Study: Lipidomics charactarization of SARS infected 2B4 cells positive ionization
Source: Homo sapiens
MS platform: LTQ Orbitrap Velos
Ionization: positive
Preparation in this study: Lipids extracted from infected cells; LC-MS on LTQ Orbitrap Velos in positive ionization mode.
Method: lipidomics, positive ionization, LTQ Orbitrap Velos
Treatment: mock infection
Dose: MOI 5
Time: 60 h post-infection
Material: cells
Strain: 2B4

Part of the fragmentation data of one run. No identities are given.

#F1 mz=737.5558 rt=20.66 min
183.979;162,263.234;358,472.300;123,515.167;124,552.545;99,639.606;210,667.236;121,677.508;126,679.534;130,681.406;454,691.458;109,693.442;223,694.696;144,701.532;160,702.480;183,707.537;203,719.408;999,720.465;988

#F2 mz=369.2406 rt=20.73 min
167.024;85,169.052;86,233.130;79,243.220;77,247.120;270,257.100;140,273.134;777,281.116;48,285.222;51,291.141;567,299.182;60,313.156;857,325.315;47,327.134;117,333.221;65,341.201;102,351.210;999,352.219;71

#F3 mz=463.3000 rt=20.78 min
333.144;31,351.150;41,389.194;633,407.203;999,407.818;39,445.255;559

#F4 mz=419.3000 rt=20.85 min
147.022;134,148.030;83,203.109;940,204.132;999,259.165;340,260.154;600,345.198;32,346.168;45,356.257;61,363.166;940,401.279;66

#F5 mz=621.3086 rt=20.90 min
565.261;999,566.249;168

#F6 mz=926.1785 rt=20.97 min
339.962;96,552.125;999,570.113;112,909.158;105

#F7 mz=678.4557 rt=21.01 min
177.021;999,183.996;158,291.159;47,335.177;35,618.464;86,660.436;46,661.447;516

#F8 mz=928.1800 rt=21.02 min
340.015;99,341.966;73,526.142;32,552.116;725,553.138;280,554.141;999,570.063;70,572.122;111,667.522;31,910.985;273

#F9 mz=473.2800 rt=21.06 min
163.115;32,311.153;315,323.136;61,389.229;999,399.212;79,417.233;256,455.281;247

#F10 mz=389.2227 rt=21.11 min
129.030;194,196.146;64,245.040;68,263.078;61,270.212;113,298.291;235,299.355;67,314.267;80,315.196;290,332.287;886,333.159;999,343.214;103,353.307;95,361.214;70,370.223;263,371.239;693,372.196;98,389.222;563

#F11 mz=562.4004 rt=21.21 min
303.136;275,341.252;266,353.336;100,364.303;111,373.134;384,380.166;227,390.245;342,419.242;106,421.407;135,461.409;170,475.182;148,503.322;157,506.247;115,518.397;103,527.385;197,540.080;149,544.375;999,545.352;667

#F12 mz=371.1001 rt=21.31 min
91.057;141,266.999;41,268.978;84,285.009;999,299.062;56,315.115;59,315.158;643,353.247;45,355.069;408,371.099;40

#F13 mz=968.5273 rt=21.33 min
289.132;45,419.185;96,475.263;47,493.279;130,546.416;38,569.372;41,573.319;181,669.348;54,703.313;999,704.013;61,759.346;63,817.460;249,835.521;74,853.488;48,857.548;551,932.460;38,950.692;249,951.530;562

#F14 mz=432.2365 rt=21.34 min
98.984;359,171.138;999,172.141;704,249.145;311,261.145;211,270.278;529,271.281;229,279.156;880,280.159;219,298.309;402,316.321;270,331.223;867,332.225;316,349.233;226,376.212;410,403.316;710,404.320;293,414.328;311

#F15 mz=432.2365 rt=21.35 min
171.081;167,172.094;119,279.135;171,298.324;104,316.338;90,320.883;104,322.955;92,331.262;92,344.006;83,361.235;196,375.279;208,376.195;327,396.284;93,403.315;239,404.375;109,413.304;135,414.240;546,415.207;999

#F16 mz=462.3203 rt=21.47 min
98.882;200,120.840;184,149.926;185,184.073;541,273.110;329,324.033;193,332.148;390,355.214;204,362.278;258,387.206;347,388.208;999,402.181;644,402.959;335,405.834;200,406.219;863,416.320;702,444.030;322,444.341;226

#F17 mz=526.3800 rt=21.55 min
104.107;414,105.110;132,125.000;46,184.073;999,185.077;356,186.077;215,211.096;197,270.278;145,271.282;149

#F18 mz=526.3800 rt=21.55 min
184.057;237,185.051;77,270.270;42,271.263;52,507.414;999,508.389;606

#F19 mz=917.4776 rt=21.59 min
657.588;55,835.535;53,847.494;999,857.734;45,861.559;56,873.653;93,881.639;61,889.802;46,899.557;349,900.329;56

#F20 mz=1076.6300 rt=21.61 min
265.189;63,266.198;52,549.377;101,550.373;203,551.313;73,833.526;85,834.508;448,835.491;999,836.275;45,1058.839;53,1059.676;92

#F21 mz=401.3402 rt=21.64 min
221.150;53,249.145;89,255.210;56,273.221;60,327.228;999,331.223;44,373.307;63,383.329;108

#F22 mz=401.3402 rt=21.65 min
249.136;51,255.182;45,259.167;69,273.196;145,327.212;697,331.212;79,345.136;54,365.299;132,373.289;61,383.323;999

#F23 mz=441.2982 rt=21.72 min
195.111;369,231.112;711,270.283;117,273.167;173,288.281;174,315.161;917,329.156;584,339.251;176,357.236;283,367.229;201,368.214;997,385.232;999,395.293;117,413.290;150,422.328;98,423.302;630,424.288;284,441.297;483

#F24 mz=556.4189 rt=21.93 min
169.001;31,197.027;47,241.038;51,270.228;175,297.135;999,374.184;104,415.264;42,538.323;50,539.380;67,556.421;61

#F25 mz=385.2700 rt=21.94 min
91.048;146,119.054;153,131.057;201,133.075;169,135.070;144,145.094;183,147.098;159,159.114;161,171.104;149,173.106;139,273.157;203,293.236;226,301.207;285,311.227;198,328.198;189,329.202;999,366.334;354,367.303;968

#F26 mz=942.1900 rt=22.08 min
339.966;95,341.064;34,342.059;57,566.168;747,567.189;314,568.152;999,584.243;83,585.450;53,586.208;140,924.235;36,925.247;181

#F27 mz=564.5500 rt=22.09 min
219.106;47,265.185;33,266.217;31,270.269;31,282.239;999,283.221;999,283.866;45,305.148;63,309.237;158,421.167;54,477.412;69,508.318;40,529.425;38,546.416;152,547.415;871,555.690;31

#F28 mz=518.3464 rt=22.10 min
262.271;350,315.274;80,377.056;84,389.187;130,429.347;120,443.323;106,445.244;307,459.313;335,461.469;209,462.266;423,472.294;241,482.495;90,483.468;331,488.592;80,499.399;157,500.426;999,501.353;721,507.774;133

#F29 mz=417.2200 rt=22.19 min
119.058;36,129.060;193,297.124;76,305.105;31,311.152;76,323.152;40,347.150;71,361.163;999,375.192;53,389.250;846,399.239;213

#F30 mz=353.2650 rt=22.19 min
95.085;208,109.101;406,121.101;294,147.117;310,149.095;509,175.111;488,189.126;303,191.104;235,203.105;311,215.105;627,215.142;383,241.085;644,269.152;258,297.147;999,297.180;571,315.229;274,325.214;555,335.235;306

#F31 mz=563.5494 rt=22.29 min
282.210;999,282.898;40,351.219;46,492.339;39,493.226;40,507.285;31,527.334;52,545.321;310,546.326;68

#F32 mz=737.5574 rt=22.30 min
184.059;106,263.223;410,453.196;159,471.251;90,477.424;97,552.515;261,562.436;123,596.446;179,601.787;104,639.491;228,677.402;137,681.538;109,691.327;89,701.507;131,702.541;139,707.462;159,719.462;999,720.554;603

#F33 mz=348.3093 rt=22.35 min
89.118;219,133.037;288,134.016;140,151.054;999,152.088;415,198.111;84,213.099;92,260.145;238,277.141;192,278.161;579,285.298;90,286.239;308,291.099;251,292.133;336,313.247;127,320.276;117,330.225;631,331.201;631

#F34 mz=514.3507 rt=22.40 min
270.236;146,271.212;36,288.306;39,385.165;66,441.254;999,443.309;55,458.252;37,495.454;44,496.463;98,497.305;383

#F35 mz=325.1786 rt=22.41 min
135.024;373,173.068;61,213.191;88,227.126;95,241.201;63,255.166;95,267.152;59,269.099;924,279.289;113,283.129;121,289.328;185,293.265;85,294.273;142,297.189;512,306.259;83,307.210;999,308.173;62,311.117;94

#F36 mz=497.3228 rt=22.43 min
183.991;111,185.010;37,342.308;78,367.221;52,381.172;41,441.211;707,442.233;67,451.256;86,459.261;30,461.188;74,478.367;77,479.330;999,480.370;92

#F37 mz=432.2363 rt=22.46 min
171.106;999,172.085;790,173.003;103,273.246;115,315.294;144,317.274;126,321.013;169,322.900;94,329.323;128,349.356;71,361.319;238,372.266;72,376.314;228,385.395;180,386.381;105,413.488;133,414.276;479,415.241;922

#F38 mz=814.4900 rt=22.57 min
184.007;46,549.318;168,627.593;35,628.573;72,629.571;999,673.497;36,778.566;31,796.601;212,797.550;313

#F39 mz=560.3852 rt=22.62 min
235.098;51,243.164;49,291.205;76,298.172;44,343.110;74,417.191;258,419.337;91,445.211;66,446.451;52,489.393;54,490.328;100,500.381;47,501.315;87,504.366;81,514.473;40,525.363;56,542.312;440,543.356;999

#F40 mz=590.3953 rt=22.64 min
132.069;253,177.045;193,447.241;32,530.431;39,555.418;30,572.391;82,573.421;999

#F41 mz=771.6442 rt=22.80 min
184.011;98,337.358;41,407.260;36,408.233;39,433.209;37,459.214;42,586.545;81,599.538;65,630.445;73,673.660;64,674.613;33,729.551;33,735.514;67,736.444;70,753.518;298,754.582;999

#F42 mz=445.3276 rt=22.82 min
288.253;52,345.214;999,346.214;60,389.210;287,415.295;115,427.290;233,429.095;77

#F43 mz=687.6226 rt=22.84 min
184.065;155,272.291;107,302.273;615,351.283;96,428.315;106,432.082;137,445.403;274,446.279;253,502.279;120,556.425;234,589.589;168,629.539;83,631.382;190,652.366;193,657.477;184,669.364;999,670.263;886,672.003;133

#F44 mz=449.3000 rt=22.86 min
133.033;84,239.087;203,299.254;93,337.164;101,343.262;74,365.214;65,375.221;51,379.195;88,392.297;70,393.224;999,394.229;48,407.251;97,413.282;183,419.273;130,421.301;226,430.426;49,431.311;346,432.280;196

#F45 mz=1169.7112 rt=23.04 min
284.252;54,302.361;63,518.597;52,536.591;216,698.568;453,716.631;95,860.647;197,878.669;54,1151.724;999,1152.640;52,1169.724;63

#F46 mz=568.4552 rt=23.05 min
195.082;227,281.147;382,310.185;35,340.191;36,358.200;999,358.848;41,550.443;63

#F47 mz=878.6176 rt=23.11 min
184.009;43,282.972;207,536.529;201,554.546;41,597.583;83,619.472;999,620.592;49,637.522;41,693.555;84,759.756;35,791.468;52,819.663;49,842.568;55,843.488;39,860.590;872,861.634;165,878.609;112

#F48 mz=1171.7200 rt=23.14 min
284.243;153,302.300;794,303.254;242,537.664;85,567.060;68,700.538;147,819.506;71,863.573;71,870.525;84,887.506;76,915.716;67,1083.816;93,1090.618;79,1098.720;70,1107.678;79,1136.505;125,1153.591;999,1154.614;389

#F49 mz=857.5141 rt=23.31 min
184.073;999,185.076;77,185.131;41,227.199;47,243.209;63,257.228;41,259.168;102,260.173;54,267.210;230,283.017;117,285.221;280,313.273;622,341.247;401,359.260;47,367.287;44,597.486;191,770.444;40,857.520;111

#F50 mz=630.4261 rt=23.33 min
155.054;64,172.073;320,341.277;69,342.286;49,345.266;45,347.144;100,403.225;523,459.282;999,459.955;47,557.362;43,574.383;105,612.338;84,613.404;420,630.419;55

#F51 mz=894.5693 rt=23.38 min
543.291;48,597.229;71,635.420;33,653.282;433,691.362;116,709.288;999,710.014;37,747.429;233,765.358;799,803.492;76,821.360;60,859.567;63

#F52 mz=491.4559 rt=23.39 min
210.187;999,227.173;380,435.230;114,473.431;39,474.465;605

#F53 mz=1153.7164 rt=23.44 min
503.318;82,520.619;328,521.676;103,538.626;135,682.628;244,683.600;103,686.296;84,700.586;218,844.550;427,846.674;166,862.783;135,888.413;193,903.435;104,1038.507;197,1118.731;126,1132.258;158,1135.849;999,1136.847;116

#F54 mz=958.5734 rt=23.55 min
580.809;86,582.297;93,597.628;122,698.563;159,716.338;81,718.269;77,801.241;69,839.613;86,882.484;62,902.538;177,903.554;61,914.640;68,922.347;168,923.553;163,924.756;97,934.732;90,940.499;999,941.405;221

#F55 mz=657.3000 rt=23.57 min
274.042;35,292.075;43,366.099;40,594.246;67,621.548;42,622.295;168,638.726;83,639.715;468,640.321;999

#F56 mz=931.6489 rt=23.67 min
287.117;31,448.391;88,466.340;999,671.532;191,895.618;30,913.600;166

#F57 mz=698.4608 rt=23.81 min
183.979;48,266.227;47,284.307;170,311.244;38,518.484;456,520.560;62,536.507;192,564.401;33,569.253;81,600.526;70,607.351;137,625.345;999,638.567;48,663.453;110,668.435;55,680.471;233,681.441;647

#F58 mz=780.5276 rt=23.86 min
184.040;332,339.259;74,361.325;67,392.255;115,420.333;70,542.318;164,595.431;210,639.522;195,673.495;146,674.426;295,682.669;120,721.517;101,737.635;67,744.369;111,745.458;149,762.514;999,763.448;350,768.588;158

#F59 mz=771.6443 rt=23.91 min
184.120;542,243.977;165,407.279;149,408.329;140,431.223;236,432.268;291,433.260;469,459.365;358,460.244;489,461.265;442,586.523;131,599.501;352,630.641;212,637.502;136,673.602;124,715.469;117,753.490;999,754.539;827

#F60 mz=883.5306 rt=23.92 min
95.085;224,131.086;118,157.101;121,169.101;163,171.116;121,184.073;320,185.132;118,199.148;141,213.163;138,223.147;111,269.226;235,283.241;139,293.226;302,311.237;501,313.273;999,367.260;539,623.500;172,722.556;139
